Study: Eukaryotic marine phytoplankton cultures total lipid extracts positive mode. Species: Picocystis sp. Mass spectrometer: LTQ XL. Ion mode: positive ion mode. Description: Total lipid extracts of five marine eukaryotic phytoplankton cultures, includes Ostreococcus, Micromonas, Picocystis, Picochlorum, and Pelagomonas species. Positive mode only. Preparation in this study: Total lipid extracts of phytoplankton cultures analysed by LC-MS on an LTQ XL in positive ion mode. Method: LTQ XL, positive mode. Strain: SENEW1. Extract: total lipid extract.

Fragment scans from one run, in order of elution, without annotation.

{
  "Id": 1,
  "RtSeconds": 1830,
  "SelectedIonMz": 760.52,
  "mz_values": [300.817, 478.375, 479.423, 482.749, 496.287, 497.317, 504.321, 505.403, 576.502, 577.591],
  "intensity_values": [15, 45, 19, 11, 64, 18, 100, 13, 13, 17]
}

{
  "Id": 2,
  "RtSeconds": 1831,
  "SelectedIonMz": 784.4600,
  "mz_values": [480.651, 497.118, 504.496, 524.496, 578.542, 600.448, 601.443, 723.442, 724.385, 725.507],
  "intensity_values": [3, 4, 4, 5, 3, 16, 4, 18, 100, 31]
}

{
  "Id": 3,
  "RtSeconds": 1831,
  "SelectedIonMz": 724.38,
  "mz_values": [468.319, 477.091, 578.495, 579.360, 599.597, 600.470, 601.511],
  "intensity_values": [1, 1, 10, 3, 30, 100, 23]
}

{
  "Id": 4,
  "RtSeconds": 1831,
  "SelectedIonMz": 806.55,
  "mz_values": [504.236, 526.389, 542.379, 622.437, 623.456, 624.543, 746.350, 747.354, 748.408, 789.459],
  "intensity_values": [5, 4, 5, 16, 43, 15, 71, 100, 17, 4]
}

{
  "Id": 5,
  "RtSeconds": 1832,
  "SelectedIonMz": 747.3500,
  "mz_values": [601.603, 621.678, 622.430, 623.530, 624.508],
  "intensity_values": [1, 5, 56, 100, 18]
}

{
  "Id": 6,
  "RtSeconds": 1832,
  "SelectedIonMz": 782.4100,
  "mz_values": [478.387, 496.383, 526.419, 597.519, 598.904, 599.538, 721.375, 722.385, 723.388, 724.472],
  "intensity_values": [4, 3, 3, 5, 11, 26, 10, 20, 100, 4]
}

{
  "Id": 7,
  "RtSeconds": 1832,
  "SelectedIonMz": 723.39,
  "mz_values": [467.367, 577.589, 598.627, 599.493, 600.437],
  "intensity_values": [2, 16, 33, 100, 9]
}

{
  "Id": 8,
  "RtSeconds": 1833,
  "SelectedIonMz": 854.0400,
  "mz_values": [575.406, 576.471, 669.436, 670.472, 671.463, 793.326, 794.359, 795.354, 835.123, 836.002],
  "intensity_values": [2, 5, 29, 15, 9, 100, 43, 17, 2, 3]
}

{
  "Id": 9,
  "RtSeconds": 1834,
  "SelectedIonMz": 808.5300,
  "mz_values": [504.414, 526.454, 527.312, 624.443, 625.486, 626.644, 748.310, 749.467, 750.391, 772.725],
  "intensity_values": [19, 11, 8, 16, 23, 7, 100, 92, 11, 7]
}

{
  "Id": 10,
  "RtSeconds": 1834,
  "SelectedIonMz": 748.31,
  "mz_values": [467.269, 602.656, 603.579, 622.389, 623.733, 624.724, 625.522],
  "intensity_values": [4, 1, 7, 3, 33, 100, 39]
}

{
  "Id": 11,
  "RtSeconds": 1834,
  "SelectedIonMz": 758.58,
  "mz_values": [478.209, 494.103, 496.270, 501.437, 502.328, 575.522, 686.276, 705.861, 728.409, 740.161],
  "intensity_values": [19, 22, 83, 28, 100, 11, 10, 51, 14, 15]
}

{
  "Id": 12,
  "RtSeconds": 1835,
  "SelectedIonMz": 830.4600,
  "mz_values": [524.445, 526.419, 645.404, 646.414, 647.427, 648.469, 769.335, 770.403, 771.496, 772.497],
  "intensity_values": [3, 10, 27, 17, 25, 5, 100, 45, 73, 6]
}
